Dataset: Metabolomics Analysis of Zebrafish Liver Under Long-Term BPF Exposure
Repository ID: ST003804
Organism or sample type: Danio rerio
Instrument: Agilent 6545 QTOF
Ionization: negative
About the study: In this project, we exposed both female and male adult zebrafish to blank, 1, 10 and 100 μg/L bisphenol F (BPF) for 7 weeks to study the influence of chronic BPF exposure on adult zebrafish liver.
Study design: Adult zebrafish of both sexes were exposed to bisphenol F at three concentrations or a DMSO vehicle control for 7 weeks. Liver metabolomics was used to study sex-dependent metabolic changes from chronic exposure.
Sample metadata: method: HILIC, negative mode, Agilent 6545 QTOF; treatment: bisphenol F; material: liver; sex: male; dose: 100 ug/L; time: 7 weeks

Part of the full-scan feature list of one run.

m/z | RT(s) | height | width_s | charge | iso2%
312.9 | 290 | 4.8e2 | 6 | - | -
92.9 | 290 | 4.5e2 | 5 | - | -
173.0 | 291 | 1.1e4 | 26 | - | -
99.0 | 291 | 5.2e3 | 9 | - | -
134.9 | 291 | 1.2e3 | 9 | - | -
256.1 | 291 | 6.4e2 | 12 | - | -
197.8 | 291 | 5.1e2 | 5 | - | -
133.0 | 292 | 8.1e2 | 13 | - | -
143.0 | 292 | 4.5e2 | 40 | - | -
136.9 | 292 | 4.3e2 | 4 | - | -
212.0 | 293 | 1.2e3 | 8 | - | -
149.0 | 293 | 9.4e2 | 8 | - | -
123.9 | 294 | 7.1e2 | 18 | - | -
292.1 | 294 | 5.1e2 | 10 | - | -
116.1 | 295 | 3.9e3 | 8 | - | -
125.9 | 295 | 5.4e2 | 17 | - | -
348.9 | 295 | 4.9e2 | 13 | - | -
135.0 | 297 | 5.3e3 | 9 | - | -
114.1 | 299 | 1.1e4 | 8 | 1 | -
129.0 | 299 | 1.1e3 | 61 | - | -
282.1 | 300 | 1.9e3 | 10 | 1 | -
157.0 | 301 | 8.9e2 | 11 | - | -
138.0 | 302 | 5.0e3 | 9 | - | -
312.0 | 302 | 6.7e2 | 8 | - | -
310.1 | 304 | 1.5e3 | 9 | - | -
225.1 | 304 | 5.8e2 | 8 | - | -
215.0 | 305 | 5.0e2 | 20 | - | -
220.1 | 305 | 4.5e2 | 9 | - | -
179.1 | 306 | 3.4e3 | 9 | - | -
337.9 | 307 | 1.5e3 | 99 | - | -
116.9 | 307 | 1.1e3 | 56 | - | -
157.1 | 308 | 4.4e2 | 4 | - | -
205.1 | 311 | 5.0e2 | 11 | - | -
95.0 | 312 | 1.0e4 | 106 | - | -
165.0 | 312 | 2.5e3 | 9 | - | -
194.9 | 312 | 1.3e3 | 26 | - | -
232.9 | 312 | 5.6e2 | 9 | - | -
173.0 | 313 | 2.8e3 | 20 | - | -
184.1 | 313 | 4.7e2 | 50 | - | -
77.0 | 315 | 7.3e2 | 45 | - | -
154.9 | 315 | 5.8e2 | 16 | - | -
101.0 | 316 | 4.6e2 | 87 | - | -
309.0 | 317 | 1.1e3 | 8 | - | -
145.0 | 317 | 7.7e2 | 11 | - | -
335.0 | 317 | 4.2e2 | 6 | - | -
135.0 | 318 | 2.1e4 | 8 | 1 | -
252.1 | 318 | 7.2e2 | 9 | - | -
239.0 | 318 | 5.6e2 | 7 | - | -
180.1 | 319 | 3.3e3 | 9 | - | -
327.1 | 319 | 1.0e3 | 8 | - | -
174.0 | 319 | 8.8e2 | 5 | - | -
354.0 | 319 | 4.8e2 | 6 | - | -
191.1 | 320 | 4.5e2 | 6 | - | -
303.1 | 321 | 7.2e2 | 6 | - | -
222.1 | 322 | 4.5e2 | 6 | - | -
167.0 | 323 | 1.1e4 | 8 | 1 | -
335.1 | 323 | 3.3e3 | 6 | 1 | -
174.0 | 325 | 2.1e3 | 13 | - | -
168.1 | 327 | 7.6e2 | 9 | - | -
371.1 | 327 | 4.7e2 | 5 | - | -
171.0 | 328 | 1.4e3 | 10 | - | -
154.0 | 328 | 6.0e2 | 16 | - | -
203.1 | 329 | 1.6e5 | 11 | 1 | 1
415.1 | 329 | 3.1e3 | 7 | 1 | -
395.1 | 329 | 2.3e3 | 11 | 1 | -
99.0 | 329 | 2.3e3 | 12 | - | -
407.1 | 329 | 1.0e3 | 8 | - | -
127.1 | 329 | 9.5e2 | 7 | - | -
414.1 | 329 | 7.3e2 | 6 | - | -
403.0 | 330 | 1.2e3 | 11 | - | -
377.0 | 330 | 4.8e2 | 7 | - | -
102.1 | 331 | 1.3e3 | 9 | - | -
383.1 | 335 | 1.6e3 | 6 | - | -
210.0 | 335 | 4.5e2 | 8 | - | -
391.1 | 336 | 1.5e3 | 7 | 1 | -
360.1 | 337 | 5.5e2 | 5 | - | -
455.1 | 337 | 5.2e2 | 7 | - | -
390.1 | 337 | 4.6e2 | 6 | - | -
245.0 | 338 | 2.0e4 | 7 | 1 | -
119.0 | 338 | 7.2e3 | 24 | - | -
71.0 | 338 | 2.9e3 | 24 | - | -
278.1 | 338 | 6.2e2 | 8 | - | -
425.1 | 338 | 4.9e2 | 6 | - | -
89.0 | 339 | 1.3e4 | 7 | 1 | -
367.1 | 339 | 9.1e3 | 9 | 1 | -
215.0 | 339 | 4.5e3 | 19 | 1 | -
101.0 | 339 | 2.4e3 | 24 | - | -
547.2 | 339 | 2.0e3 | 9 | - | -
217.0 | 339 | 1.6e3 | 17 | - | -
149.0 | 339 | 7.6e2 | 22 | - | -
242.1 | 339 | 6.4e2 | 19 | - | -
179.1 | 340 | 1.7e4 | 20 | 1 | -
359.1 | 340 | 4.1e3 | 19 | - | -
113.0 | 340 | 3.0e3 | 23 | - | -
161.0 | 340 | 2.8e3 | 23 | 1 | -
104.0 | 340 | 2.7e3 | 40 | - | -
366.1 | 340 | 2.1e3 | 9 | - | -
143.0 | 340 | 1.9e3 | 11 | - | -
283.0 | 340 | 1.3e3 | 17 | - | -
361.0 | 340 | 1.0e3 | 21 | - | -
463.1 | 340 | 9.5e2 | 11 | - | -
131.0 | 340 | 9.0e2 | 24 | - | -
209.0 | 340 | 7.8e2 | 22 | - | -
175.1 | 340 | 5.9e2 | 8 | - | -
546.2 | 340 | 4.4e2 | 6 | - | -
245.1 | 341 | 5.6e2 | 8 | - | -
225.1 | 341 | 5.6e2 | 22 | - | -
190.0 | 341 | 4.5e2 | 18 | - | -
784.2 | 342 | 1.9e3 | 8 | 1 | -
173.1 | 342 | 4.2e2 | 14 | - | -
85.0 | 343 | 4.8e2 | 16 | - | -
195.1 | 344 | 8.3e3 | 8 | 1 | -
165.0 | 344 | 1.6e3 | 4 | - | -
344.1 | 344 | 6.4e2 | 8 | - | -
219.1 | 344 | 5.5e2 | 7 | - | -
399.1 | 344 | 4.5e2 | 4 | - | -
191.0 | 345 | 1.8e3 | 28 | - | -
83.0 | 345 | 7.5e2 | 59 | - | -
349.2 | 346 | 5.7e2 | 16 | - | -
283.3 | 348 | 4.7e2 | 312 | - | -
165.0 | 349 | 3.4e3 | 6 | - | -
204.1 | 349 | 8.7e2 | 7 | - | -
101.1 | 349 | 4.5e2 | 26 | - | -
128.0 | 350 | 1.7e3 | 8 | - | -
191.1 | 350 | 1.6e3 | 9 | - | -
160.1 | 350 | 1.4e3 | 8 | - | -
172.0 | 350 | 8.8e2 | 7 | - | -
147.0 | 351 | 1.3e3 | 57 | - | -
174.0 | 352 | 3.1e3 | 14 | - | -
367.1 | 352 | 2.6e3 | 6 | - | -
298.1 | 354 | 2.9e3 | 5 | - | -
146.0 | 354 | 1.3e3 | 7 | - | -
308.1 | 354 | 5.5e2 | 9 | - | -
355.1 | 354 | 5.4e2 | 6 | - | -
175.0 | 356 | 1.7e5 | 7 | 1 | 1
363.1 | 356 | 2.9e3 | 6 | - | -
115.0 | 356 | 2.5e3 | 9 | - | -
87.0 | 356 | 2.3e3 | 8 | - | -
362.1 | 356 | 6.9e2 | 6 | - | -
351.1 | 357 | 6.8e3 | 5 | 1 | -
118.1 | 357 | 5.8e3 | 9 | - | -
304.1 | 357 | 3.1e3 | 7 | 1 | 8
124.0 | 358 | 7.7e4 | 4 | - | -
339.9 | 358 | 6.3e2 | 101 | - | -
383.1 | 358 | 6.2e2 | 9 | - | -
300.0 | 359 | 3.8e3 | 8 | 1 | -
88.0 | 363 | 1.7e4 | 8 | 1 | -
130.1 | 363 | 7.1e3 | 9 | - | -
168.0 | 363 | 7.5e2 | 10 | - | -
874.1 | 363 | 5.3e2 | 15 | - | -
505.1 | 363 | 5.2e2 | 5 | - | -
124.0 | 364 | 4.9e5 | 10 | 1 | 3
249.0 | 364 | 4.6e4 | 8 | 1 | 6
80.0 | 364 | 1.1e4 | 10 | 1 | 5
499.1 | 364 | 4.1e3 | 6 | 1 | 17
624.1 | 364 | 1.3e3 | 8 | - | -
749.1 | 364 | 6.7e2 | 16 | - | -
374.0 | 364 | 6.4e2 | 6 | - | -
381.1 | 369 | 5.0e2 | 9 | - | -
195.0 | 370 | 1.5e3 | 7 | - | -
318.1 | 371 | 2.6e3 | 8 | - | -
171.0 | 371 | 1.8e3 | 8 | - | -
279.1 | 375 | 1.5e3 | 10 | - | -
298.0 | 377 | 1.3e3 | 9 | - | -
195.1 | 378 | 6.5e3 | 9 | 1 | -
116.9 | 378 | 6.7e2 | 9 | - | -
83.0 | 378 | 5.6e2 | 27 | - | -
808.1 | 379 | 3.1e3 | 7 | 1 | -
403.6 | 379 | 1.7e3 | 9 | - | -
173.0 | 379 | 1.0e3 | 10 | - | -
404.1 | 379 | 5.4e2 | 8 | - | -
231.1 | 381 | 5.9e2 | 9 | - | -
154.1 | 382 | 9.0e3 | 17 | 1 | -
319.0 | 382 | 6.1e2 | 13 | - | -
173.0 | 382 | 4.7e2 | 18 | - | -
270.1 | 382 | 4.3e2 | 4 | - | -
300.1 | 383 | 1.0e3 | 10 | - | -
365.1 | 384 | 6.1e2 | 9 | - | -
313.1 | 385 | 1.6e3 | 8 | - | -
145.1 | 386 | 6.5e4 | 8 | 1 | -
291.1 | 386 | 3.1e3 | 8 | 1 | -
127.1 | 386 | 1.9e3 | 8 | - | -
205.0 | 386 | 9.4e2 | 9 | - | -
128.0 | 386 | 5.6e2 | 11 | - | -
337.1 | 387 | 6.2e2 | 14 | - | -
277.1 | 389 | 8.6e2 | 5 | - | -
131.0 | 390 | 1.2e4 | 7 | 1 | -
87.0 | 390 | 9.3e2 | 10 | - | -
131.0 | 391 | 8.5e3 | 7 | 1 | -
113.0 | 391 | 9.0e2 | 7 | - | -
114.0 | 391 | 5.9e2 | 6 | - | -
195.1 | 391 | 5.9e2 | 4 | - | -
191.0 | 392 | 2.0e3 | 22 | - | -
487.2 | 392 | 1.2e3 | 6 | - | -
129.0 | 392 | 8.4e2 | 20 | - | -
147.0 | 393 | 1.5e3 | 26 | - | -
473.2 | 393 | 1.1e3 | 4 | - | -
286.1 | 393 | 5.3e2 | 4 | - | -
664.1 | 394 | 2.7e3 | 8 | 1 | -
209.0 | 394 | 6.7e2 | 13 | - | -
688.2 | 395 | 1.3e3 | 6 | - | -
175.0 | 395 | 8.6e2 | 7 | - | -
189.0 | 395 | 6.4e2 | 6 | - | -
346.1 | 396 | 1.8e4 | 8 | 1 | -
453.1 | 396 | 2.4e3 | 6 | - | -
458.1 | 396 | 1.0e3 | 5 | - | -
223.0 | 396 | 8.9e2 | 5 | - | -
693.1 | 396 | 4.3e2 | 4 | - | -
111.0 | 397 | 9.2e3 | 7 | - | -
79.0 | 397 | 4.5e3 | 7 | - | -
236.0 | 397 | 7.4e2 | 8 | - | -
418.1 | 398 | 1.4e3 | 7 | - | -
653.1 | 399 | 1.5e3 | 7 | 1 | -
173.0 | 399 | 5.4e2 | 15 | - | -
104.0 | 400 | 6.1e2 | 11 | - | -
648.2 | 400 | 4.3e2 | 8 | - | -
306.1 | 401 | 8.9e4 | 8 | 1 | 3
613.2 | 401 | 2.0e3 | 7 | 1 | -
152.5 | 401 | 6.8e2 | 7 | - | -
272.1 | 401 | 5.4e2 | 8 | - | -
258.0 | 401 | 5.0e2 | 5 | - | -
146.0 | 404 | 6.7e4 | 8 | 1 | 1
102.1 | 404 | 3.1e3 | 8 | - | -
128.0 | 404 | 1.7e3 | 8 | - | -
293.1 | 405 | 9.1e2 | 8 | - | -
969.2 | 405 | 5.0e2 | 5 | - | -
809.2 | 406 | 6.4e2 | 6 | - | -
662.1 | 407 | 8.3e3 | 8 | 1 | -
540.1 | 407 | 2.0e3 | 8 | 1 | -
488.2 | 409 | 5.5e3 | 10 | 1 | -
89.0 | 410 | 5.2e2 | 22 | - | -
143.1 | 410 | 4.3e2 | 25 | - | -
161.0 | 411 | 4.3e3 | 12 | 1 | -
174.1 | 411 | 4.1e3 | 7 | - | -
131.1 | 411 | 2.1e3 | 8 | - | -
214.1 | 411 | 2.1e3 | 8 | - | -
341.1 | 411 | 1.8e3 | 25 | - | -
179.1 | 411 | 1.5e3 | 10 | - | -
516.2 | 411 | 8.1e2 | 6 | - | -
766.1 | 411 | 6.9e2 | 8 | - | -
221.1 | 411 | 6.7e2 | 11 | - | -
382.6 | 411 | 6.0e2 | 8 | - | -
101.0 | 411 | 4.9e2 | 33 | - | -
556.2 | 411 | 4.5e2 | 7 | - | -
268.1 | 412 | 1.0e3 | 7 | - | -
281.0 | 412 | 5.9e2 | 6 | - | -
474.1 | 414 | 3.7e3 | 6 | 1 | -
174.0 | 415 | 7.7e3 | 8 | 1 | -
91.0 | 418 | 1.9e3 | 4 | - | -
132.0 | 419 | 2.3e4 | 11 | 1 | -
88.0 | 419 | 1.5e3 | 11 | - | -
182.1 | 419 | 9.9e2 | 9 | - | -
103.0 | 419 | 7.3e2 | 11 | - | -
115.0 | 419 | 4.4e2 | 16 | - | -
97.0 | 420 | 3.4e3 | 9 | - | -
244.1 | 420 | 3.3e3 | 9 | - | -
168.0 | 420 | 1.2e3 | 9 | - | -
154.1 | 421 | 1.3e3 | 10 | - | -
79.0 | 421 | 8.5e2 | 13 | - | -
123.0 | 421 | 4.6e2 | 11 | - | -
162.0 | 423 | 8.6e2 | 8 | - | -
306.1 | 424 | 1.1e3 | 15 | - | -
117.0 | 425 | 2.1e3 | 7 | - | -
209.0 | 425 | 1.4e3 | 8 | - | -
224.0 | 425 | 7.9e2 | 13 | - | -
304.0 | 425 | 5.6e2 | 6 | - | -
193.0 | 425 | 4.4e2 | 14 | - | -
171.0 | 426 | 1.1e4 | 7 | 1 | 3
116.9 | 426 | 7.5e2 | 19 | - | -
194.9 | 426 | 7.3e2 | 11 | - | -
343.0 | 427 | 2.0e3 | 6 | - | -
327.0 | 427 | 7.0e2 | 5 | - | -
83.0 | 428 | 5.2e2 | 33 | - | -
495.0 | 428 | 1.7e3 | 6 | - | -
536.1 | 428 | 6.3e2 | 6 | - | -
401.0 | 428 | 5.9e2 | 6 | - | -
323.0 | 429 | 6.3e3 | 7 | 1 | -
147.0 | 429 | 3.4e3 | 10 | - | -
177.0 | 429 | 4.9e2 | 13 | - | -
229.0 | 430 | 6.2e2 | 7 | - | -
166.1 | 430 | 4.5e2 | 62 | - | -
558.1 | 431 | 5.2e3 | 8 | 1 | -
145.0 | 433 | 7.3e3 | 8 | 1 | -
101.0 | 433 | 1.9e3 | 8 | - | -
649.2 | 434 | 5.1e2 | 4 | - | -
91.0 | 437 | 1.9e3 | 23 | - | -
606.1 | 439 | 1.2e4 | 8 | 1 | 4
210.0 | 441 | 1.5e3 | 7 | - | -
347.0 | 442 | 1.2e4 | 8 | 1 | -
229.0 | 443 | 6.1e2 | 15 | - | -
426.0 | 444 | 8.8e3 | 10 | 1 | -
91.0 | 444 | 1.7e3 | 7 | - | -
443.1 | 445 | 5.3e2 | 18 | - | -
503.2 | 446 | 5.8e3 | 18 | 1 | -
341.1 | 446 | 3.2e3 | 20 | 1 | -
161.0 | 446 | 2.2e3 | 19 | - | -
601.1 | 447 | 8.2e2 | 9 | - | -
399.0 | 447 | 7.4e2 | 7 | - | -
425.1 | 447 | 6.4e2 | 19 | - | -
140.0 | 449 | 1.2e3 | 10 | - | -
699.1 | 449 | 5.0e2 | 8 | - | -
97.0 | 451 | 1.1e4 | 16 | - | -
292.9 | 451 | 1.5e3 | 11 | - | -
79.0 | 452 | 3.3e3 | 15 | - | -
194.9 | 452 | 2.0e3 | 12 | - | -
196.9 | 452 | 8.1e2 | 13 | - | -
133.0 | 454 | 7.1e4 | 12 | 1 | -
115.0 | 454 | 3.7e3 | 13 | - | -
91.0 | 455 | 1.8e3 | 10 | - | -
231.0 | 455 | 8.1e2 | 11 | - | -
322.0 | 455 | 5.1e2 | 6 | - | -
153.0 | 456 | 3.1e3 | 8 | - | -
207.0 | 456 | 1.9e3 | 10 | - | -
71.0 | 456 | 5.8e2 | 13 | - | -
135.0 | 457 | 2.1e3 | 12 | - | -
196.0 | 457 | 1.1e3 | 9 | - | -
89.0 | 457 | 6.2e2 | 14 | - | -
259.0 | 458 | 2.2e3 | 14 | - | -
357.0 | 459 | 1.1e3 | 8 | - | -
387.0 | 466 | 4.3e2 | 7 | - | -
163.0 | 467 | 3.8e3 | 32 | - | -
289.0 | 467 | 2.4e3 | 8 | - | -
221.1 | 469 | 1.1e3 | 10 | - | -
565.1 | 470 | 1.5e4 | 8 | 1 | 3
665.2 | 474 | 4.7e3 | 16 | 1 | 8
362.1 | 475 | 1.9e3 | 8 | - | -
169.0 | 477 | 1.8e4 | 9 | 1 | 4
149.0 | 480 | 6.1e2 | 12 | - | -
185.0 | 481 | 1.8e3 | 8 | - | -
91.0 | 482 | 1.7e3 | 24 | - | -
506.0 | 483 | 7.2e3 | 14 | 1 | -
519.1 | 483 | 6.2e2 | 5 | - | -
259.0 | 484 | 4.9e3 | 8 | 1 | -
528.0 | 484 | 4.2e2 | 15 | - | -
357.0 | 486 | 3.4e3 | 7 | - | -
139.0 | 488 | 1.0e3 | 10 | - | -
173.0 | 491 | 9.2e2 | 7 | - | -
250.0 | 491 | 5.4e2 | 6 | - | -
351.1 | 492 | 5.5e2 | 5 | - | -
174.9 | 493 | 1.3e3 | 17 | - | -
194.9 | 495 | 2.2e4 | 9 | 1 | 7
99.0 | 495 | 1.1e3 | 16 | - | -
283.0 | 495 | 8.0e2 | 19 | - | -
97.0 | 496 | 3.4e4 | 13 | - | -
80.0 | 496 | 7.9e2 | 12 | - | -
176.9 | 497 | 6.1e2 | 6 | - | -
264.9 | 498 | 4.3e3 | 6 | - | -
167.0 | 499 | 3.9e3 | 9 | - | -
79.0 | 499 | 1.5e3 | 10 | - | -
371.5 | 499 | 7.9e2 | 9 | - | -
744.1 | 500 | 8.0e2 | 9 | - | -
245.0 | 501 | 6.6e2 | 8 | - | -
252.9 | 501 | 6.0e2 | 17 | - | -
89.0 | 502 | 2.5e3 | 20 | - | -
270.9 | 502 | 8.7e2 | 7 | - | -
205.0 | 502 | 5.3e2 | 14 | - | -
83.0 | 504 | 5.2e2 | 40 | - | -
194.9 | 505 | 1.0e3 | 35 | - | -
91.0 | 507 | 1.6e3 | 29 | - | -
116.9 | 509 | 1.0e3 | 25 | - | -
189.0 | 510 | 2.9e3 | 10 | - | -
175.0 | 510 | 4.6e2 | 6 | - | -
255.2 | 511 | 6.5e2 | 596 | - | -
611.1 | 515 | 2.6e3 | 8 | 1 | -
305.1 | 515 | 8.4e2 | 8 | - | -
442.0 | 515 | 5.9e2 | 7 | - | -
483.0 | 515 | 4.9e2 | 12 | - | -
173.0 | 523 | 1.3e3 | 14 | - | -
91.0 | 526 | 1.7e3 | 31 | - | -
77.0 | 526 | 4.4e2 | 59 | - | -
84.0 | 530 | 4.5e3 | 509 | - | -
167.0 | 536 | 5.1e2 | 8 | - | -
101.0 | 540 | 5.0e3 | 12 | - | -
579.0 | 541 | 1.7e3 | 7 | - | -
145.0 | 541 | 1.1e3 | 14 | - | -
182.9 | 542 | 1.3e3 | 6 | - | -
162.9 | 546 | 7.7e2 | 10 | - | -
117.0 | 547 | 3.5e4 | 10 | 1 | 5
161.0 | 547 | 1.1e4 | 11 | - | -
73.0 | 547 | 1.0e4 | 11 | - | -
198.9 | 547 | 3.9e3 | 9 | - | -
154.9 | 547 | 2.9e3 | 8 | - | -
236.9 | 547 | 2.0e3 | 8 | - | -
75.0 | 547 | 8.7e2 | 9 | - | -
298.9 | 547 | 6.7e2 | 7 | - | -
336.8 | 547 | 4.8e2 | 6 | - | -
238.9 | 547 | 4.3e2 | 6 | - | -
200.9 | 548 | 6.4e2 | 8 | - | -
157.0 | 548 | 5.4e2 | 20 | - | -
276.9 | 548 | 4.7e2 | 6 | - | -
220.9 | 550 | 1.8e3 | 10 | - | -
138.9 | 551 | 4.1e3 | 13 | - | -
182.9 | 551 | 3.7e3 | 11 | - | -
85.0 | 552 | 4.4e2 | 13 | - | -
204.9 | 553 | 2.0e3 | 9 | - | -
188.9 | 553 | 7.4e2 | 8 | - | -
101.0 | 554 | 1.5e4 | 13 | - | -
145.0 | 554 | 2.7e3 | 13 | - | -
167.0 | 554 | 1.9e3 | 9 | - | -
123.0 | 555 | 3.3e3 | 10 | - | -
